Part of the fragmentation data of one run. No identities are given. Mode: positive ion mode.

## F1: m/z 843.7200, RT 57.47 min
#Ion m/z	relative abundance
183.9987	999
184.9841	199
186.0107	73
459.1913	41
505.2101	102
506.2468	23
658.6460	35
681.7508	50
688.6756	10
689.7044	19
719.6390	25
729.5046	14
784.6418	47
785.5721	52
824.8453	40
825.7281	297
826.6071	28

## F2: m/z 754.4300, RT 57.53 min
#Ion m/z	relative abundance
339.9565	157
340.9639	67
361.3448	142
362.3586	379
363.2555	102
364.2408	49
379.3820	351
380.3720	999
392.2776	411
393.2847	157
394.2650	66
571.5449	35
613.5732	193
695.4923	183
711.5408	88
735.5808	43
736.7368	232
737.4208	406

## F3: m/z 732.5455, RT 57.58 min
#Ion m/z	relative abundance
184.0334	999
313.2307	45
340.2623	13
341.2831	65
364.2375	194
369.3205	61
392.2726	280
393.2720	49
394.2898	30
420.2952	278
421.0157	15
496.3484	11
591.5684	109
713.9025	10
714.6237	119

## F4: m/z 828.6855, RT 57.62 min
#Ion m/z	relative abundance
184.0129	283
629.6334	15
648.7071	19
687.6380	999
688.3184	28
810.6771	161

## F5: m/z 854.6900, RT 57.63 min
#Ion m/z	relative abundance
184.0012	999
184.9293	86
186.0640	15
592.4753	13
655.6678	73
671.7232	17
713.6652	288
757.6970	10
794.6187	95
795.6301	90
796.7026	24
836.6287	52
837.6286	20

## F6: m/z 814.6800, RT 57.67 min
#Ion m/z	relative abundance
184.0070	999
184.9849	82
628.5851	27
629.5515	519
631.6131	28
632.6754	48
633.6349	66
634.6425	42
650.6848	23
651.7004	35
652.7108	39
673.6205	215
691.7352	27
755.5237	68
771.5547	25
795.8544	28
796.6918	185
797.6647	21

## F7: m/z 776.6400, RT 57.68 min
#Ion m/z	relative abundance
184.0061	999
185.0005	104
185.9971	35
294.2519	11
385.2528	211
387.2640	49
390.2392	125
391.3199	16
392.2827	568
538.4960	11
577.5363	63
591.5499	147
635.5767	82
652.5980	43
733.5336	40
758.5460	107

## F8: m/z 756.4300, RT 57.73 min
#Ion m/z	relative abundance
184.0936	83
341.9655	124
361.3919	80
362.3807	323
363.4199	90
364.2785	105
379.4059	258
380.3657	999
381.3843	298
382.3445	224
390.2461	66
392.3604	84
393.4064	67
420.3607	56
615.6043	66
697.4760	256
738.6686	166
739.4177	627

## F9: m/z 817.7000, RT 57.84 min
#Ion m/z	relative abundance
184.0012	999
184.9827	218
185.9932	56
632.5869	25
693.7153	21
757.5406	20
758.5167	40
798.7093	90
799.7048	199

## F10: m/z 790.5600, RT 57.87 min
#Ion m/z	relative abundance
184.0414	365
185.0214	58
186.0242	13
591.6208	13
605.5953	999
649.5375	111
731.5351	38
747.5081	28
772.9109	17

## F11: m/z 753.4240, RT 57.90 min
#Ion m/z	relative abundance
265.2508	13
291.2471	12
339.9692	172
361.3520	325
379.3508	999
736.3055	420

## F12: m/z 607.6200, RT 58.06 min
#Ion m/z	relative abundance
266.2556	200
267.2443	153
284.2534	46
285.2442	37
340.3269	30
341.3430	31
495.2660	19
551.3354	188
588.7224	92
589.6340	999
590.6038	19
607.6189	37

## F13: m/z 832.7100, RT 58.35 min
#Ion m/z	relative abundance
184.0113	52
281.0046	29
355.0390	138
356.0494	28
429.0764	18
448.4174	17
503.1206	21
652.7114	11
668.6733	108
669.7314	310
670.6830	999
671.3133	37
773.5250	39
774.6198	12
814.6950	36

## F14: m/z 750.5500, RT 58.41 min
#Ion m/z	relative abundance
183.9976	211
184.9954	61
185.9908	27
266.2143	26
359.2300	59
361.2391	167
364.2338	999
365.2870	66
366.2969	35
386.2847	20
387.2917	466
390.2547	702
391.3078	14
392.2690	279
609.5361	140
626.5793	45
707.5580	32
732.5561	324

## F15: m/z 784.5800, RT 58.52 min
#Ion m/z	relative abundance
184.0203	999
185.0137	49
390.2192	147
392.2995	354
393.3319	141
395.3228	50
420.2693	53
446.3490	151
448.3194	82
509.4547	40
511.5375	27
599.5541	32
601.5754	60
643.6875	111
724.5468	138
725.5611	407
766.6428	122
767.5471	28

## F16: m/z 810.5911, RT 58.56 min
#Ion m/z	relative abundance
184.0034	259
264.2246	36
363.2433	29
420.3222	73
448.3502	134
535.4880	36
537.5023	27
618.6505	55
625.5603	47
627.6384	32
630.6471	999
632.6822	105
648.6618	424
669.6372	77
750.5717	52
751.5671	176
792.7044	55
793.6201	25

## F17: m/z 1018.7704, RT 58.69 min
#Ion m/z	relative abundance
676.8015	291
691.0319	181
717.6057	222
746.7044	188
749.6245	146
837.8583	254
838.5118	244
866.7115	182
882.5853	529
900.7515	176
903.8618	159
933.6100	454
934.7667	139
983.1085	311
984.6379	190
1000.8589	999
1001.7581	517
1002.4772	141

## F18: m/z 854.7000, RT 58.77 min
#Ion m/z	relative abundance
183.9858	400
185.0562	19
426.3973	11
655.6387	41
671.7226	11
711.6651	49
712.6716	99
713.6267	999
714.2615	43
794.5980	84
795.6096	130
796.5858	28
837.5472	18
854.7048	269

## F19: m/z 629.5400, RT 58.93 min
#Ion m/z	relative abundance
145.0751	26
189.2078	25
201.1988	25
203.1307	27
264.2352	82
267.2312	46
270.1656	30
271.1940	90
289.2780	52
327.2614	40
341.2991	999
342.2834	456
343.2733	250
345.2392	223
555.5500	39
573.5845	31
611.4369	75
612.6187	77

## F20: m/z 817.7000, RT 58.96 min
#Ion m/z	relative abundance
184.0363	999
185.0159	195
186.0060	56
632.5997	19
758.5297	14
798.7101	80
799.7395	231

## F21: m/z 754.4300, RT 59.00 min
#Ion m/z	relative abundance
184.0019	65
340.0034	147
361.3483	147
362.3253	410
363.2571	318
364.2465	111
365.3326	64
379.3870	336
380.3848	951
392.2927	999
393.2896	367
394.3025	203
571.5056	130
613.5767	657
695.4782	882
711.6345	105
736.7759	484
737.4614	427

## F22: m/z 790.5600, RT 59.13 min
#Ion m/z	relative abundance
184.0128	222
185.0139	37
591.5489	10
605.5840	999
649.5649	109
731.5611	38
747.6014	27
772.6221	12

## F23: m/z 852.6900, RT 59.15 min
#Ion m/z	relative abundance
184.0276	96
425.4039	11
653.5641	25
711.6692	999
712.6727	12
792.6066	24
793.6549	20
794.6351	19

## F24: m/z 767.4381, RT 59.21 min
#Ion m/z	relative abundance
184.0173	382
185.1093	24
339.9678	157
375.3716	349
393.3714	999
526.3670	25
527.3887	20
625.5292	57
626.5430	513
627.5164	35
642.6149	49
643.6455	20
707.5027	145
708.5276	90
711.5859	46
723.4914	27
748.8940	38
750.2576	407

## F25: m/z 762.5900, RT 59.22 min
#Ion m/z	relative abundance
184.0047	999
184.9954	218
186.0012	82
378.2578	19
577.5294	148
621.5645	23

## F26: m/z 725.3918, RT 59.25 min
#Ion m/z	relative abundance
333.3122	185
340.0104	151
351.3085	732
361.2209	259
362.2307	301
364.2132	999
365.2181	924
542.5892	27
584.5922	31
601.6306	56
627.5516	54
666.4862	725
669.5824	28
681.4620	42
682.5036	53
706.9379	51
707.6547	441
708.3749	329

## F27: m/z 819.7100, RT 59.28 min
#Ion m/z	relative abundance
184.0051	999
185.0005	250
185.9981	67
463.3165	18
634.6205	27
760.5699	24
800.7519	53
801.7638	116

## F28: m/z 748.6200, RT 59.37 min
#Ion m/z	relative abundance
184.0067	999
184.9570	89
186.0003	20
266.3240	16
359.2859	15
364.2330	567
364.8414	30
385.2566	245
390.2688	56
510.4392	15
563.6489	22
605.6071	17
606.5808	14
607.5942	223
625.6203	12
650.5654	10
705.5170	25
730.5181	105

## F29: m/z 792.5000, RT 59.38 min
#Ion m/z	relative abundance
184.0236	598
184.9993	48
321.9707	118
323.0433	41
417.3922	98
418.4427	344
435.4240	201
436.4279	601
521.4956	70
605.6346	63
606.5723	87
607.5938	535
651.5510	999
668.6204	38
733.5258	119
749.5760	41
774.5018	62
775.4798	215

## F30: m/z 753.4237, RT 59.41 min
#Ion m/z	relative abundance
339.9699	168
361.3290	449
362.2615	153
364.1411	103
365.3113	69
379.3379	999
389.2884	30
390.2648	40
391.2781	23
392.2706	597
393.2604	565
612.5319	90
628.6287	19
697.5795	28
709.5843	27
710.5379	33
735.4543	288
736.3676	406

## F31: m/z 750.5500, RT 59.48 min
#Ion m/z	relative abundance
184.0167	136
185.0097	45
266.2166	21
359.2148	60
361.2523	170
364.2339	999
365.2380	64
366.2067	36
386.2808	25
387.2669	408
390.2452	673
391.0545	18
392.2560	242
609.5511	138
626.5176	27
707.5163	37
732.5338	310
750.5612	24

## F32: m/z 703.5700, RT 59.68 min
#Ion m/z	relative abundance
184.0264	999
339.2197	26
340.2561	31
364.2220	117
365.2316	106
685.5724	193

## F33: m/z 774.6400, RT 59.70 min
#Ion m/z	relative abundance
184.0121	999
184.9987	26
385.3287	35
390.2543	102
510.3929	11
589.5488	15
633.5954	206
651.5623	11
731.4789	86
756.5040	28

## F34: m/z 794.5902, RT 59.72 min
#Ion m/z	relative abundance
184.0112	999
264.2622	81
521.4071	46
523.4888	80
526.3439	23
549.5339	39
551.6126	20
611.5563	20
614.6553	166
616.6882	23
632.6580	66
651.4331	22
653.5217	818
670.7204	35
735.5336	308
736.6227	26
776.4922	50
777.6537	37

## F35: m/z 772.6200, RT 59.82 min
#Ion m/z	relative abundance
184.0054	999
184.9796	18
378.2400	28
381.3047	12
392.2368	24
395.3756	10
434.3356	23
504.4145	37
508.3644	12
600.5538	17
631.5687	199
713.5001	32
729.5009	101
730.6545	12
754.6153	27
755.5828	15

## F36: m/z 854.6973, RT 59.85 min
#Ion m/z	relative abundance
184.0062	511
184.8641	22
281.1418	17
566.5417	12
573.4812	21
597.5807	22
601.4599	20
655.6657	55
692.7828	20
711.6481	12
712.8036	23
713.6787	999
714.5114	14
794.6089	57
795.6030	63
796.6111	107
836.6605	18
837.6069	29

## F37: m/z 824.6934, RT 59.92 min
#Ion m/z	relative abundance
184.0299	45
525.4127	81
549.5090	999
551.4258	300
552.2028	16
553.4705	246
579.4852	111
625.5568	14
639.6400	11
644.6758	41
662.6778	17
683.6321	75
765.5985	115
766.5824	37
781.6025	16
806.9705	35
807.6802	188

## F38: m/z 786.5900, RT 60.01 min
#Ion m/z	relative abundance
184.0428	601
185.0413	17
294.2940	23
339.2960	63
364.2611	48
367.3236	26
390.2761	25
392.2863	999
392.9247	42
395.3471	330
396.0041	12
420.3193	102
423.3877	24
448.3793	344
474.4000	67
476.4117	13
645.6368	30
768.6586	199

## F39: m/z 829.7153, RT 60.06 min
#Ion m/z	relative abundance
183.9783	999
184.9338	44
573.5443	14
575.4124	12
630.6305	35
667.7313	17
687.6435	14
688.6478	292
770.5740	19
771.5195	38
811.6890	227

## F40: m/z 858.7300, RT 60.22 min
#Ion m/z	relative abundance
183.9963	999
184.9893	150
282.9488	220
474.3804	139
577.4831	83
599.5026	73
673.5392	158
678.7547	95
696.7394	96
715.6954	62
716.6876	96
717.6576	832
771.5467	98
799.5502	143
815.5801	336
816.5900	111
840.7026	914
841.6750	148

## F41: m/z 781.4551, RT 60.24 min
#Ion m/z	relative abundance
291.2854	11
293.2668	12
339.9910	137
389.3977	401
407.3903	999
408.1492	12
656.6495	37
657.6611	27
721.5948	11
722.5780	12
763.3764	34
764.4100	264

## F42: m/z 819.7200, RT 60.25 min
#Ion m/z	relative abundance
184.0263	999
185.0107	236
186.0139	68
463.2067	17
634.6933	29
673.6797	12
678.7277	11
695.8024	16
759.5718	13
760.5596	20
800.8306	47
801.7635	102

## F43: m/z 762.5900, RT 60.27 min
#Ion m/z	relative abundance
183.9890	999
184.9873	236
185.9861	84
378.2228	22
449.3604	11
450.3347	11
506.3942	10
577.5170	161
621.5468	30
744.4784	18

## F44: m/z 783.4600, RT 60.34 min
#Ion m/z	relative abundance
184.0335	349
339.9921	135
340.9993	62
342.0097	110
389.4106	360
390.4094	241
391.4104	349
407.4125	999
408.4329	616
409.4319	861
599.6432	147
600.5508	63
658.7466	34
723.5325	785
724.5336	460
764.5589	29
765.7457	167
766.4485	511

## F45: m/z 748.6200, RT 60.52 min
#Ion m/z	relative abundance
184.0198	999
185.0047	84
186.0407	35
266.2480	19
359.2507	20
364.2312	762
385.2523	297
388.2930	10
390.2692	61
510.4252	12
563.6380	33
605.5969	26
606.6052	21
607.5655	214
650.6241	18
705.4986	46
730.5587	160

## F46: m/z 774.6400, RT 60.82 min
#Ion m/z	relative abundance
184.0120	999
184.9827	35
385.2595	49
390.2448	157
589.5715	27
633.6036	180
651.5718	13
731.5474	148
732.5183	26
756.5403	41
757.5504	17
774.6362	76

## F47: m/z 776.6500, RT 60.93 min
#Ion m/z	relative abundance
183.9835	999
184.9679	60
186.0486	21
385.2396	267
387.2435	76
390.2462	207
391.3260	18
392.2535	825
393.0501	16
538.4980	17
577.5255	146
591.5310	298
635.5592	125
652.6357	42
663.5833	15
733.5613	46
758.5151	176
759.5197	26

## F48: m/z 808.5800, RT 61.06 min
#Ion m/z	relative abundance
183.9911	999
392.2438	66
420.3009	87
448.3181	100
509.5291	38
535.4637	94
537.4733	173
549.4871	51
577.4965	39
625.5281	128
628.6812	93
646.6647	39
667.6033	122
749.5034	866
750.4917	67
765.5623	147
790.4902	95
791.5861	75

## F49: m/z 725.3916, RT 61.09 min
#Ion m/z	relative abundance
333.3156	90
339.9545	67
351.3217	364
361.2471	268
362.2556	294
364.2340	999
365.2389	857
542.5688	19
584.5927	43
601.6431	52
627.5648	66
666.4948	682
669.4951	28
681.5783	17
682.5237	55
706.7514	25
707.5637	366
708.3626	205

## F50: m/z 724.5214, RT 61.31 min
#Ion m/z	relative abundance
266.2613	22
361.2575	297
364.2450	999
365.3429	12
583.5748	20
600.5869	65
681.4958	39
706.5538	164
707.5363	14

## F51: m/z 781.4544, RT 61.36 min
#Ion m/z	relative abundance
184.0269	56
339.9706	141
389.3872	455
390.3999	21
392.2869	61
393.2679	59
407.3818	999
408.0074	37
420.3520	35
421.3271	42
627.6711	20
640.6266	65
656.7031	101
657.6348	53
721.5148	76
722.5140	103
763.8107	104
764.4573	268

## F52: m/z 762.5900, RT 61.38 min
#Ion m/z	relative abundance
184.0114	999
185.0174	239
186.0027	93
378.2791	29
385.3057	12
392.3025	14
393.3660	15
577.5426	299
621.6005	182
744.6367	19
745.7248	15

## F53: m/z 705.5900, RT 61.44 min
#Ion m/z	relative abundance
184.0399	999
185.0471	50
186.0258	15
564.5593	14
579.3873	107
687.6235	108

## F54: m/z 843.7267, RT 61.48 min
#Ion m/z	relative abundance
184.0147	999
185.0022	20
459.2341	64
505.2261	140
506.2433	26
658.6206	31
680.6951	42
681.7249	230
689.6849	25
702.6746	20
719.6329	79
720.6357	26
783.6876	20
784.6100	34
785.6527	33
825.7035	359
826.6710	29
843.7224	62

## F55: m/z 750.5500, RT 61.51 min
#Ion m/z	relative abundance
184.0427	60
266.2989	32
359.2848	65
361.2479	190
364.2456	999
365.2593	77
366.3288	35
386.3286	19
387.2653	466
390.2706	742
392.2544	250
479.5449	27
609.6409	123
626.6349	28
694.5843	22
707.4628	41
732.5479	343
733.5314	24

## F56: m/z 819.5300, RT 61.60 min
#Ion m/z	relative abundance
184.0016	999
185.0019	170
186.0249	38
321.9996	102
361.4102	18
445.4567	417
463.4155	912
481.1993	22
548.5278	26
634.5989	124
673.6625	91
678.7065	82
695.6707	117
759.5429	112
760.5184	76
800.7742	123
801.6880	90
802.4867	113

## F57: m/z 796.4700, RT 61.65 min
#Ion m/z	relative abundance
184.0107	999
184.9644	64
339.9726	72
403.4161	50
404.4410	180
421.4347	152
422.4292	372
459.1932	92
523.4717	185
537.6201	111
551.5879	158
613.6117	59
616.6783	74
655.5931	616
736.5906	150
737.5792	784
753.5914	88
779.2742	204

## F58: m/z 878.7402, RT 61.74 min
#Ion m/z	relative abundance
183.9995	11
467.3657	18
579.4565	656
580.0873	30
603.5457	999
731.6511	10
819.6614	90
861.6050	160
878.7480	30

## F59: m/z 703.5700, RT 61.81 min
#Ion m/z	relative abundance
184.0166	999
184.7868	24
339.2780	28
340.2901	31
364.2303	112
365.2316	117
605.5873	10
685.5511	197

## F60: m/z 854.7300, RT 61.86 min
#Ion m/z	relative abundance
183.9987	45
480.4906	24
553.4660	83
554.4504	221
555.4615	231
577.5641	231
578.5449	647
579.5262	999
580.4649	306
581.4462	336
582.1351	17
655.5370	19
707.6093	12
713.6439	31
794.6222	92
795.6465	63
796.5696	12
837.5386	318

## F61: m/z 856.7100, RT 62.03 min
#Ion m/z	relative abundance
183.9904	999
281.1344	79
575.4390	128
578.5839	19
579.5021	41
580.5490	53
581.5125	41
582.5035	20
592.5471	33
599.5367	96
601.4378	207
715.6600	169
769.5620	39
796.6001	29
797.5453	52
838.8657	43
839.6814	42
856.6979	31

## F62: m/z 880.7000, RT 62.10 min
#Ion m/z	relative abundance
184.0094	999
554.4747	22
578.6130	19
579.4639	169
580.4624	423
581.4811	492
594.5715	58
603.5450	182
604.5339	580
605.5601	894
607.6183	52
621.5731	66
739.7498	244
793.4348	44
820.6915	26
821.6446	186
862.7116	59
863.6909	241

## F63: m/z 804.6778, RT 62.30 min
#Ion m/z	relative abundance
184.0381	999
185.0617	30
385.2973	17
420.3820	51
533.5298	78
547.4921	38
561.5771	14
566.5045	16
605.5886	601
619.5928	80
621.6062	40
663.6562	185
680.7383	19
745.4990	254
746.5056	62
761.5978	20
786.6132	31
787.7100	41

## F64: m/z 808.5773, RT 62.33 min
#Ion m/z	relative abundance
183.9758	999
420.3715	73
448.3345	93
535.5461	89
537.4799	211
549.5600	109
551.5311	52
563.5446	50
625.4919	171
628.6155	120
667.5864	88
683.6637	131
684.6531	58
749.5156	999
750.5618	93
765.6035	54
790.6858	102
791.6867	52

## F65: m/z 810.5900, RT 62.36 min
#Ion m/z	relative abundance
184.0536	999
418.4485	212
435.4321	130
436.4518	426
523.5450	99
535.6245	88
537.5153	416
551.5561	224
565.5593	76
625.5574	242
627.6010	170
630.6713	879
632.7346	85
648.6721	404
750.5966	140
751.5754	931
792.6952	90
793.5471	209

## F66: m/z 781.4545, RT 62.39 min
#Ion m/z	relative abundance
183.9772	107
339.9261	132
389.3625	422
390.3235	60
392.2690	114
393.2516	82
407.3624	999
420.3069	71
421.3990	60
598.5181	59
627.5202	65
640.6359	160
656.7321	148
657.7087	74
721.4482	170
722.4850	259
746.6700	47
764.2007	376

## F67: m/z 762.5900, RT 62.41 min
#Ion m/z	relative abundance
184.0090	999
184.9840	263
186.0125	95
378.2466	32
385.2454	12
495.4143	20
577.5222	300
621.6188	193
719.5373	21
745.7915	11

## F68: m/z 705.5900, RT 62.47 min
#Ion m/z	relative abundance
184.0175	999
184.9509	60
186.0874	18
392.3760	11
579.3899	122
580.3503	10
687.6108	113

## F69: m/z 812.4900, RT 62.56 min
#Ion m/z	relative abundance
184.0240	245
207.9872	54
418.4422	218
419.4767	59
420.4434	70
435.4465	144
436.4529	513
437.4658	148
438.4347	187
605.5580	59
627.5463	999
631.6754	125
649.7465	56
725.5734	69
752.5682	146
753.5129	66
794.7495	64
795.4696	128

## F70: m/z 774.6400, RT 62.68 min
#Ion m/z	relative abundance
184.0046	999
185.0485	35
385.2314	66
390.2501	221
414.2710	11
510.4493	11
589.5735	25
633.5567	177
650.6084	13
651.5541	15
731.4990	165
732.5800	35
756.5372	49
757.6539	16

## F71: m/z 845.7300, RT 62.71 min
#Ion m/z	relative abundance
184.0375	999
185.0125	168
186.0803	55
236.1021	54
459.2942	52
507.2415	76
585.6022	57
660.6303	253
703.6193	49
704.6747	603
705.6149	46
719.5957	37
721.5991	45
731.5032	37
786.6477	54
787.6248	58
827.7537	316
828.6933	49

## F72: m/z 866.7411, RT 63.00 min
#Ion m/z	relative abundance
547.4721	142
551.5151	56
553.4842	63
565.4334	161
567.5109	102
579.4418	278
581.4984	38
591.5288	999
593.5289	85
595.4951	50
661.5242	91
686.7984	169
704.6937	73
782.6620	88
806.8043	49
807.6644	527
848.4938	59
849.6721	360

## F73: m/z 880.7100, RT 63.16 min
#Ion m/z	relative abundance
183.9748	999
282.9551	77
286.9757	78
579.6105	236
581.5490	77
594.5605	85
605.5531	141
607.6297	189
621.4907	244
633.6803	59
739.7538	327
793.5554	143
820.6716	54
821.6603	302
837.7744	401
838.6349	54
862.6155	70
863.7504	152

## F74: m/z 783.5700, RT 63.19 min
#Ion m/z	relative abundance
184.0058	292
184.9795	54
392.2677	15
407.4507	18
409.4814	20
510.5092	21
524.4816	20
538.5413	18
599.5964	25
600.5070	143
628.5826	24
629.5291	17
642.5625	37
723.4984	116
724.5163	999
725.5269	49
765.5989	33
766.4714	23

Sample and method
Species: Homo sapiens
MS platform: LTQ Orbitrap Velos
Preparation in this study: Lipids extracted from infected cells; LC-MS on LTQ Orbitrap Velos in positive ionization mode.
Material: cells
Dose: MOI 5
Method: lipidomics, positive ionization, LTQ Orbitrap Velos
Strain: 2B4
Time: 12 h post-infection
Treatment: mock infection
Title: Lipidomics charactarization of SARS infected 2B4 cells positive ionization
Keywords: proteomics
